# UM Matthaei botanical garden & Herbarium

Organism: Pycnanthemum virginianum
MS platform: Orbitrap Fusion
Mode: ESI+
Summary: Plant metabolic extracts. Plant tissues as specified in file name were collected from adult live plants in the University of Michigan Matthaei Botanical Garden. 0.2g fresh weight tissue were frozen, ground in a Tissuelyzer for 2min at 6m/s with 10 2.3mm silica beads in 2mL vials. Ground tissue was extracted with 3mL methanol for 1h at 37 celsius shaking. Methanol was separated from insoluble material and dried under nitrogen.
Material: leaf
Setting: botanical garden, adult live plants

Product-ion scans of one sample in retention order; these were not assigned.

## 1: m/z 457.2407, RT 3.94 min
mz,intensity
63.9506,2
177.0556,2
201.0355,3
203.0526,4
265.8204,2
277.1775,19
279.1940,11
289.2429,2
334.8860,5
334.9214,5
334.9574,3
335.0465,3
436.3403,3
457.2468,100

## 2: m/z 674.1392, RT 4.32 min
mz,intensity
74.9948,5
219.0175,9
343.0137,15
361.0225,51
365.4362,5
379.0348,5
385.3511,5
487.0539,12
523.0756,7
612.0399,4
633.1108,33
651.1247,100
669.1370,6

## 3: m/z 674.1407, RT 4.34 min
mz,intensity
219.0186,5
286.2158,4
343.0122,13
361.0235,54
379.0355,11
469.0459,4
487.0542,17
523.0739,5
549.5751,4
633.1118,34
636.6718,5
651.1230,100
670.5539,6
674.1452,6

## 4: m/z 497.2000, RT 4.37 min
mz,intensity
137.0603,4
177.0556,5
181.0501,8
241.1110,5
249.1470,9
253.1822,4
268.1881,4
329.7626,5
343.2421,4
411.2002,8
440.9768,5
453.2089,35
491.9369,4
497.1956,100

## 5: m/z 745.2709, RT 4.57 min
mz,intensity
137.0598,39
151.0391,4
167.0703,6
181.0496,5
235.0954,4
355.1172,7
357.1335,26
387.1439,100

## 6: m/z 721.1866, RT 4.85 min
mz,intensity
249.0810,6
291.0906,4
309.1008,8
369.1227,50
387.1325,100
411.1328,100
429.1431,75
455.1227,40

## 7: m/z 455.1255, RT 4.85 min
mz,intensity
207.1377,4
219.0177,5
237.0281,4
249.0801,19
267.0903,17
291.0911,9
309.1016,13
367.1429,4
369.1208,60
387.1331,100
390.1274,8
411.1385,32
429.1418,17

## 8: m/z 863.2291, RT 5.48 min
mz,intensity
203.0228,9
219.0167,16
237.0278,16
243.0188,8
261.0280,16
263.0591,9
281.0699,14
334.9612,8
347.0836,9
365.0906,42
383.1015,100
407.1009,38
425.1115,69
451.0925,30

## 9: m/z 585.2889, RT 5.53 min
mz,intensity
188.8732,2
256.1555,2
363.7706,2
409.0905,10
457.2064,4
467.2569,5
469.2809,3
471.2142,3
585.2867,100

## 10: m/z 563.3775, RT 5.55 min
mz,intensity
104.9051,5
177.0883,98
193.1196,13
207.0989,100
223.1303,59
253.1404,79
283.1516,29
301.1595,5
315.1978,5
329.1942,19
334.9776,9
335.0168,8
369.2259,6

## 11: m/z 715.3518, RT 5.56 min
mz,intensity
117.0394,4
178.9345,4
268.0166,4
334.9732,12
335.0095,7
349.8467,5
430.0569,5
461.1407,5
469.2070,10
487.2139,11
662.4570,5
715.3512,100

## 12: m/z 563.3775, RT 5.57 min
mz,intensity
177.0885,99
193.1197,12
207.0991,100
223.1304,47
253.1406,70
283.1507,19
315.1963,8
329.1935,11
369.2244,5
